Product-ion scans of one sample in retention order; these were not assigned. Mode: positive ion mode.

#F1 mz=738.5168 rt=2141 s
m/z:
184.0733, 185.0770, 186.0778, 738.5195
rel_int:
100, 25, 11, 10

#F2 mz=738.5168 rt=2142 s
m/z:
184.0334, 185.0362, 186.0789, 653.6779, 720.5841
rel_int:
100, 26, 13, 5, 12

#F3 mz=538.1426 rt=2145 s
m/z:
223.0336, 281.0860, 282.1739, 283.0599, 296.8361, 298.9757, 337.2940, 353.3570, 397.4137, 453.0387, 456.3759, 465.5256, 477.4228, 478.5552, 480.3340, 492.5874, 495.0955, 502.7148, 503.5755, 505.0843, 519.5559, 520.5926, 521.2837, 527.0571
rel_int:
14, 20, 4, 11, 16, 25, 4, 4, 14, 7, 3, 6, 5, 14, 12, 7, 6, 13, 6, 23, 44, 85, 100, 4

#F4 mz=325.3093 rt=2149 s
m/z:
95.0854, 97.1009, 109.1011, 111.1168, 123.1169, 137.1327, 149.1324, 233.2264, 253.2527, 271.2632, 307.2990, 325.3082
rel_int:
4, 4, 4, 2, 3, 3, 2, 2, 11, 52, 2, 100

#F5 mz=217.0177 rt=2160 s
m/z:
89.9717, 111.0405, 114.1551, 143.1076, 155.0523, 156.1868, 157.1091, 158.0186, 161.1165, 173.1589, 175.1322, 176.1515, 189.1895, 199.1284
rel_int:
3, 7, 5, 4, 44, 4, 100, 11, 4, 40, 13, 13, 14, 17

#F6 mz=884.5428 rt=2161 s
m/z:
469.4222, 480.3606, 586.3389, 605.5486, 621.5329, 625.3586, 665.7806, 685.6725, 699.9581, 738.6434, 741.3533, 744.2699, 767.5194, 781.3499, 782.3372, 797.6157, 798.7365, 799.4748, 800.4723, 802.5256, 823.1169, 825.0573, 825.8047, 826.5181, 828.4515, 840.6485, 866.7189, 867.7697
rel_int:
6, 6, 6, 8, 7, 17, 7, 9, 11, 10, 7, 8, 10, 10, 10, 100, 27, 10, 11, 9, 8, 17, 20, 19, 7, 8, 24, 14

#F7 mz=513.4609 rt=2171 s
m/z:
301.1366, 303.1956, 313.3464, 343.1457, 351.3780, 378.9563, 383.3184, 392.3063, 393.3472, 397.1857, 401.3302, 402.2912, 415.2138, 423.7074, 428.3058, 429.2312, 435.4985, 441.9705, 453.4992, 454.8722, 455.4823, 456.3969, 458.3694, 478.4841, 481.5463, 495.4179, 496.5399, 504.7731
rel_int:
9, 10, 10, 10, 7, 7, 13, 7, 14, 9, 10, 35, 8, 9, 11, 8, 8, 7, 13, 52, 37, 11, 67, 24, 9, 100, 83, 8

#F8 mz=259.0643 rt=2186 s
m/z:
88.0827, 90.1064, 102.1384, 119.0948, 121.1547, 127.0746, 131.0875, 150.1269, 157.0123, 163.1600, 164.9680, 171.0133, 175.1893, 180.1354, 185.1671, 197.1788, 198.2325, 199.0246, 200.0476, 201.2482, 203.1892, 213.2458, 215.0674, 217.0464, 231.2524, 241.1622, 242.1256
rel_int:
11, 8, 16, 10, 5, 8, 6, 7, 14, 55, 10, 6, 40, 6, 24, 15, 4, 31, 6, 22, 13, 6, 15, 99, 13, 100, 25

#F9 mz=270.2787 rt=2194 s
m/z:
88.0370, 102.0696, 103.0160, 127.9373, 129.0704, 135.0097, 137.1008, 138.1177, 141.0520, 153.0920, 172.1937, 186.1929, 187.0148, 191.1971, 193.0229, 196.2344, 206.1807, 207.0208, 209.9674, 211.1461, 224.1635, 234.1944, 235.2580, 240.1555, 241.1163, 252.1438, 253.1871, 261.7273
rel_int:
6, 9, 6, 3, 8, 4, 4, 6, 5, 4, 5, 6, 7, 8, 4, 9, 6, 4, 17, 11, 4, 17, 11, 3, 4, 100, 95, 11

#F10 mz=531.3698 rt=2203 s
m/z:
203.1155, 337.3507, 341.2813, 373.3305, 378.4347, 388.3826, 403.3843, 409.7365, 413.1927, 431.1241, 443.3261, 446.0705, 449.3024, 457.3638, 459.4388, 469.3624, 471.4096, 473.3729, 475.4141, 477.4231, 487.5009, 488.3528, 495.5059, 496.4429, 503.0389, 512.9433, 513.5773, 514.4404
rel_int:
5, 5, 5, 6, 5, 6, 7, 8, 8, 10, 15, 9, 24, 10, 14, 8, 23, 35, 17, 7, 13, 15, 13, 6, 7, 39, 100, 34

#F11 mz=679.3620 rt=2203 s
m/z:
102.9086, 128.9537, 184.0732, 209.2124, 234.1146, 250.2530, 262.2533, 280.2639, 341.7791, 477.2538, 500.4791, 517.3290, 676.6569
rel_int:
3, 5, 38, 3, 3, 9, 100, 12, 3, 3, 5, 4, 4

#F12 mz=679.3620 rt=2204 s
m/z:
184.0263, 247.3120, 295.8974, 338.8136, 407.3961, 415.9124, 517.1167, 535.5986, 543.5862, 547.4601, 548.8582, 565.9799, 593.3770, 594.5567, 615.6649, 616.7214, 618.0056, 619.6622, 621.4313, 622.4192, 623.3347, 634.9682, 643.7296, 644.8818, 652.2460, 661.5638, 662.5911, 666.4387
rel_int:
14, 5, 7, 5, 5, 5, 5, 7, 6, 8, 5, 5, 5, 9, 5, 10, 8, 14, 15, 6, 6, 9, 7, 7, 8, 100, 19, 5

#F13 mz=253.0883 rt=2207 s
m/z:
81.0842, 97.0758, 109.1176, 113.1006, 121.0104, 123.0883, 138.1033, 139.1205, 151.0705, 169.0116, 177.0691, 178.0891, 179.0730, 193.0651, 194.9927, 196.1160, 197.1736, 203.1433, 207.2284, 211.0099, 217.2056, 225.1248, 235.1749, 236.1532
rel_int:
6, 9, 4, 5, 3, 4, 6, 5, 16, 10, 10, 7, 4, 47, 43, 25, 4, 4, 30, 55, 17, 7, 100, 16

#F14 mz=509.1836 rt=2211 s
m/z:
223.1028, 279.1771, 397.1835, 453.1871, 453.9370
rel_int:
20, 13, 8, 100, 3

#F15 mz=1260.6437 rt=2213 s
m/z:
751.5910, 774.5333, 950.8210, 951.4990, 993.7803, 1043.9923, 1058.7384, 1218.6510, 1238.5853, 1242.5219
rel_int:
6, 16, 100, 12, 3, 4, 3, 4, 6, 3

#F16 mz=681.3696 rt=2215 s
m/z:
184.0932, 322.2545, 323.2163, 337.1802, 384.3134, 451.9500, 465.3627, 475.3798, 500.6646, 501.7219, 507.6034, 509.4990, 557.5262, 561.5702, 563.5322, 583.7225, 599.4565, 607.1504, 620.6233, 621.4329, 622.4595, 623.5479, 625.6929, 639.4402, 645.4402, 662.7244, 663.7070, 664.5685
rel_int:
12, 6, 6, 4, 6, 5, 5, 5, 31, 11, 5, 4, 7, 5, 4, 8, 8, 5, 11, 95, 100, 10, 11, 4, 7, 10, 52, 6

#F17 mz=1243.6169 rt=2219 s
m/z:
509.1653, 621.3726, 622.4005, 623.3995
rel_int:
3, 63, 100, 58

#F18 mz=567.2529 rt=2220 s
m/z:
216.0812, 271.1296, 272.1617, 273.1462, 279.0747, 280.0730, 335.1556, 336.1640, 337.1692, 377.0882, 378.1062, 454.1364, 455.1423, 509.2058, 510.2455, 511.2025
rel_int:
3, 4, 6, 4, 3, 4, 5, 9, 7, 4, 3, 6, 6, 9, 60, 100

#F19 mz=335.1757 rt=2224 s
m/z:
159.1015, 205.0902, 213.1399, 215.1452, 223.0587, 243.1902, 271.2239, 277.1650, 279.1225, 281.2484, 283.1854, 295.1847
rel_int:
3, 5, 6, 9, 24, 43, 33, 14, 100, 9, 4, 4

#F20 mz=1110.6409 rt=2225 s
m/z:
378.2796, 452.2706, 466.5721, 489.4758, 490.3264, 491.0505, 545.6718, 621.4468, 643.5301, 644.4954, 666.5817, 673.3898, 694.6011, 720.4406, 744.5930, 781.4706, 783.2873, 829.3511, 928.7818, 992.1145, 1020.7240, 1025.4579, 1026.3291, 1028.1974, 1066.5248, 1067.2562, 1092.5485, 1093.7955
rel_int:
29, 36, 39, 100, 58, 28, 23, 62, 53, 59, 25, 46, 21, 24, 21, 35, 34, 22, 21, 31, 30, 44, 38, 26, 20, 34, 81, 21

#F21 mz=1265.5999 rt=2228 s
m/z:
320.0426, 327.0250, 471.9749, 643.2933, 644.2962, 645.2996, 1041.8289, 1119.5593
rel_int:
3, 3, 3, 56, 100, 62, 3, 4

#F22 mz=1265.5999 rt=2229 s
m/z:
643.3844, 644.3494, 645.3152
rel_int:
61, 100, 59

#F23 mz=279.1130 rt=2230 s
m/z:
159.0275, 187.0370, 192.9758, 197.0767, 204.9918, 215.1008, 222.9998, 225.0103, 261.1400
rel_int:
5, 7, 5, 3, 20, 36, 100, 4, 6

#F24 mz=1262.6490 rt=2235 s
m/z:
680.3133, 777.0759, 785.7625, 802.8828, 923.5236, 951.5099, 952.6311, 953.4622, 1057.6216, 1060.5673, 1170.8291, 1198.9508, 1205.1486, 1212.5414, 1225.6033
rel_int:
6, 59, 6, 15, 20, 65, 100, 21, 5, 6, 11, 40, 13, 17, 17

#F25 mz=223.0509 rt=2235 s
m/z:
140.9998, 143.1413, 145.0437, 157.1160, 159.0308, 162.9905, 178.9396, 180.1684, 183.0417, 187.0741, 195.0885, 205.0156, 207.0428, 209.1363
rel_int:
12, 17, 3, 5, 39, 3, 4, 3, 7, 5, 6, 100, 8, 3

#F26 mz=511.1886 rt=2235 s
m/z:
223.0520, 224.0555, 225.0577, 241.0629, 242.0661, 279.1146, 280.1179, 281.1208, 297.1248, 298.1286, 397.0596, 398.0632, 399.0665, 453.1227, 454.1261, 455.1290, 511.1912
rel_int:
51, 44, 8, 4, 5, 14, 19, 5, 4, 7, 4, 10, 3, 14, 79, 36, 100

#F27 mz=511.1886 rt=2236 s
m/z:
223.0682, 224.0519, 279.1476, 280.1474, 398.1288, 453.2815, 454.2166, 455.1515
rel_int:
12, 10, 5, 8, 5, 21, 100, 29

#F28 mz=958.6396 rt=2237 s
m/z:
213.1638, 215.1432, 223.0519, 271.2060, 279.1143, 335.1770, 338.3414, 433.1544, 453.1219, 509.1851, 565.2475, 621.3098
rel_int:
3, 7, 16, 14, 23, 18, 6, 8, 27, 96, 18, 100

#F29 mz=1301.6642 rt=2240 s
m/z:
722.5585, 747.4028, 849.2596, 1069.9325, 1109.4360, 1127.8420, 1216.5385, 1226.0875, 1243.0961, 1283.7596
rel_int:
4, 10, 15, 38, 17, 8, 15, 10, 5, 100

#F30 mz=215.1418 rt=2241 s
m/z:
57.0871, 121.0021, 144.9684, 155.0707, 157.0830, 159.0188, 173.1480, 187.1435, 197.1213
rel_int:
16, 3, 6, 5, 8, 100, 10, 10, 16

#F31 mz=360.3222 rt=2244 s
m/z:
81.0310, 91.0872, 97.1239, 108.0123, 149.0796, 157.1048, 162.0579, 164.0673, 165.0051, 171.0491, 177.0976, 191.0831, 193.1547, 198.1738, 234.2312, 254.1215, 274.9646, 285.1585, 301.2298, 302.2711, 303.9875, 304.9172, 314.3422, 315.3358, 318.3342, 342.0863, 343.1299, 360.3197
rel_int:
1, 2, 2, 1, 5, 2, 1, 4, 3, 2, 2, 2, 7, 8, 2, 1, 5, 3, 3, 2, 3, 12, 4, 6, 5, 26, 6, 100

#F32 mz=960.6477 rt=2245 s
m/z:
621.4490, 622.4409, 623.4236
rel_int:
39, 100, 84

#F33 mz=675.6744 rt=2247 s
m/z:
97.1012, 149.1328, 184.0734, 185.0770, 186.0777, 303.3027, 338.3416
rel_int:
5, 3, 100, 27, 14, 4, 4

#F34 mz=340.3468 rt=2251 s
m/z:
227.2725, 242.2991, 256.2836, 269.2204, 284.2686, 303.2745, 304.3315, 305.3322, 322.3062, 323.3401
rel_int:
3, 3, 3, 3, 3, 4, 17, 53, 31, 100

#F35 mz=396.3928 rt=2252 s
m/z:
143.0857, 159.0806, 175.0156, 205.0416, 223.0521, 239.0471, 241.0628, 396.3871
rel_int:
3, 11, 5, 6, 100, 4, 29, 3

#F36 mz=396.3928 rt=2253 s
m/z:
159.0120, 175.0171, 205.0278, 222.9915, 241.0028, 282.3241, 284.3156, 310.7667, 336.2942, 350.3785, 360.3815, 368.3409, 378.3505, 379.3464
rel_int:
6, 3, 4, 100, 24, 4, 12, 3, 3, 3, 4, 6, 32, 11

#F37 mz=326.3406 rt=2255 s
m/z:
85.0908, 95.0320, 109.0185, 166.1781, 183.0517, 195.1800, 206.9686, 210.1923, 212.7646, 223.2201, 238.1460, 248.2760, 251.1111, 255.3158, 264.2280, 266.1388, 267.0717, 269.3380, 271.2894, 283.2293, 284.2745, 285.0592, 290.2954, 291.2949, 304.8607, 307.2234, 308.3215, 309.1919
rel_int:
5, 6, 7, 5, 17, 5, 9, 6, 7, 4, 4, 5, 24, 6, 7, 21, 17, 6, 5, 11, 21, 5, 21, 8, 4, 15, 100, 35

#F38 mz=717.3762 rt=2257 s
m/z:
183.9778, 217.0759, 219.1292, 298.8067, 379.8260, 482.3691, 522.4610, 559.4024, 562.5032, 576.6498, 583.0127, 614.4846, 619.6789, 621.5840, 633.4027, 635.5106, 644.5176, 654.7386, 655.7514, 657.4714, 658.5830, 659.4488, 661.3128, 662.2753, 681.5802, 698.7523, 699.6788, 700.5538
rel_int:
43, 74, 43, 19, 14, 59, 27, 18, 15, 19, 15, 22, 39, 34, 15, 22, 31, 26, 19, 34, 15, 21, 93, 27, 25, 66, 100, 85

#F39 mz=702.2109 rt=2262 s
m/z:
207.0280, 223.0530, 266.9407, 281.0832, 284.8225, 297.1246, 341.0697, 355.0653, 359.1441, 364.3042, 371.0603, 429.0855, 445.1394, 463.2383, 484.3047, 503.4656, 519.1117, 617.3684, 641.5370, 643.6478, 644.4987, 646.3304, 651.2373, 658.7368, 667.0708, 683.6451, 684.7422, 685.6505
rel_int:
9, 16, 4, 15, 4, 12, 15, 35, 4, 13, 49, 87, 100, 6, 5, 4, 5, 4, 6, 7, 6, 10, 6, 5, 48, 17, 24, 12

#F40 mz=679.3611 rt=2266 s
m/z:
183.9344, 207.8165, 221.1422, 304.8906, 341.3013, 354.2542, 373.4428, 381.2585, 399.8949, 450.4188, 517.4251, 544.5376, 559.1464, 563.4160, 581.5972, 591.5143, 593.2267, 594.3179, 597.5301, 603.5610, 616.7829, 619.8617, 621.2692, 623.2810, 635.6348, 643.7961, 661.6782, 662.6521
rel_int:
31, 14, 15, 14, 13, 19, 15, 11, 12, 14, 22, 14, 14, 15, 18, 15, 11, 33, 14, 14, 15, 37, 26, 43, 13, 13, 100, 25

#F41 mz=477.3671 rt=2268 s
m/z:
137.0806, 163.1058, 199.0518, 207.1815, 271.1872, 281.0697, 305.2977, 321.2823, 322.2523, 347.3192, 379.3971, 393.0518, 402.8812, 416.4723, 417.4782, 419.1525, 420.1975, 421.2964, 431.4792, 433.1383, 435.3419, 436.4716, 441.5029, 442.3870, 445.5104, 449.5089, 459.4256, 460.3194
rel_int:
4, 4, 3, 4, 3, 4, 5, 4, 4, 3, 6, 10, 3, 6, 15, 13, 5, 14, 5, 6, 6, 3, 11, 3, 4, 5, 100, 26

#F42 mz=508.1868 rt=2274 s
m/z:
237.0250, 311.0948, 314.3394, 459.1463, 490.5394, 491.5434
rel_int:
42, 4, 46, 100, 4, 6

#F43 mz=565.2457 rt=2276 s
m/z:
271.1614, 279.0774, 335.2038, 371.0586, 453.1236, 509.2126, 546.3712, 547.4149, 548.3738
rel_int:
8, 7, 16, 3, 8, 100, 4, 11, 4

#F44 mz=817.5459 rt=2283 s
m/z:
219.1707, 576.3438, 632.3284, 632.9476, 688.3802
rel_int:
11, 100, 93, 4, 12

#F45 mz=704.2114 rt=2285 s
m/z:
184.0579, 223.0270, 297.3518, 355.1804, 357.1898, 373.1680, 429.1742, 430.2132, 431.1949, 439.5241, 445.2707, 446.3074, 447.2117, 482.0426, 503.5529, 563.6340, 589.7875, 619.5673, 641.6229, 642.6301, 643.5891, 644.5524, 645.6207, 646.6749, 669.3586, 685.6881, 686.6463, 687.6822
rel_int:
100, 10, 9, 10, 18, 13, 17, 18, 39, 7, 18, 14, 28, 12, 7, 10, 7, 15, 9, 10, 18, 19, 14, 16, 54, 35, 57, 15

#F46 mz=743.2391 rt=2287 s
m/z:
184.0540, 325.2517, 405.3063, 429.2255, 437.3017, 487.4845, 505.3895, 594.7859, 601.3026, 602.5427, 641.7798, 645.6922, 652.7311, 658.0135, 659.2554, 661.3925, 674.6821, 681.6309, 682.6739, 683.6580, 684.8112, 698.4618, 699.4902, 701.7178, 706.6406, 713.2844, 724.5813, 725.5974
rel_int:
13, 9, 11, 8, 10, 8, 12, 11, 23, 22, 11, 11, 9, 16, 8, 18, 10, 14, 11, 67, 100, 20, 19, 11, 13, 10, 16, 53

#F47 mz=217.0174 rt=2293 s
m/z:
111.0904, 115.1477, 119.1199, 123.0316, 128.9830, 147.1033, 155.0499, 157.0277, 157.9762, 161.1640, 173.1252, 175.1490, 176.0336, 180.1170, 194.1249, 199.1321
rel_int:
8, 5, 5, 3, 8, 5, 55, 100, 14, 3, 39, 25, 26, 8, 3, 52

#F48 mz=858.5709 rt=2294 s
m/z:
184.1013, 311.2089, 418.1787, 423.3551, 471.3072, 516.6652, 534.6213, 598.7278, 659.7279, 673.6718, 674.7888, 694.2560, 740.6960, 741.9841, 770.5159, 771.6859, 773.0417, 773.8202, 774.4316, 798.7416, 799.6469, 800.5380, 815.2394, 826.7745, 827.7670, 839.9010, 840.7357, 841.6182
rel_int:
41, 11, 22, 11, 11, 14, 21, 10, 67, 100, 10, 10, 12, 14, 12, 78, 37, 23, 12, 24, 15, 11, 24, 11, 14, 10, 72, 37

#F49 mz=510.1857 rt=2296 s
m/z:
128.9537, 175.0161, 205.0422, 223.0522, 224.0556, 237.0798, 238.0806, 239.0761, 241.0636, 279.1144, 280.1187, 297.1246, 298.1302, 397.0603, 398.0630, 453.1227, 454.1264, 510.1890
rel_int:
4, 4, 4, 100, 33, 79, 27, 65, 8, 19, 11, 8, 4, 13, 6, 42, 30, 28

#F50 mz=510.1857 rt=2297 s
m/z:
223.0411, 237.1784, 238.0744, 239.0383, 279.1553, 315.3602, 397.0758, 424.7274, 438.4543, 449.5235, 451.7951, 453.1357, 454.1944, 461.1300, 475.6620, 491.4919, 492.5194, 493.5631
rel_int:
10, 17, 6, 23, 5, 11, 4, 5, 3, 4, 4, 30, 31, 100, 4, 19, 30, 17

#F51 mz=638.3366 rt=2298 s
m/z:
337.0236, 393.0876, 394.0902, 470.1234, 525.1808, 526.1833, 581.2429, 582.2460
rel_int:
4, 8, 8, 3, 9, 35, 13, 100

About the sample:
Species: Homo sapiens
Mass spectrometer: LTQ Orbitrap Velos
Method: lipidomics, positive mode
Treatment: MERS-CoV delta16 mutant infection
Material: Calu-3 2B4 cells
Time: 12 hours
Title: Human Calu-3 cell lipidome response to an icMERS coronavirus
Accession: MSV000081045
